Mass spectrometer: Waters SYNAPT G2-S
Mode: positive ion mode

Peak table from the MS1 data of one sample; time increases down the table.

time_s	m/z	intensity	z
695	358.371	4.4e2	-
695	284.236	4.1e2	-
695	841.325	3.5e2	-
695	312.326	3.3e2	-
695	173.075	3.2e2	-
695	406.133	3.2e2	-
695	523.206	2.6e2	-
695	784.352	2.5e2	-
695	421.343	6.0e2	-
695	243.881	5.8e2	-
695	295.201	4.4e2	-
695	112.080	2.9e2	-
695	323.186	2.6e2	-
696	840.323	6.3e2	-
696	214.249	4.7e2	-
696	767.376	3.5e2	-
696	783.350	4.9e2	-
696	250.178	3.0e2	-
696	441.303	2.4e2	-
697	358.174	4.8e2	-
697	381.180	2.6e2	-
697	213.888	2.6e2	-
697	647.319	2.5e2	-
697	219.173	2.4e2	-
697	237.181	5.5e2	-
697	646.320	3.2e2	-
697	440.367	2.9e2	-
697	542.454	2.8e2	-
697	138.096	2.5e2	-
697	285.296	2.4e2	-
697	181.117	4.6e2	-
697	662.297	4.3e2	-
697	179.028	3.3e2	-
697	121.094	2.9e2	-
697	332.330	2.9e2	-
697	241.216	2.8e2	-
698	347.127	4.4e2	-
698	663.300	4.0e2	-
698	451.183	3.3e2	-
698	165.985	3.1e2	-
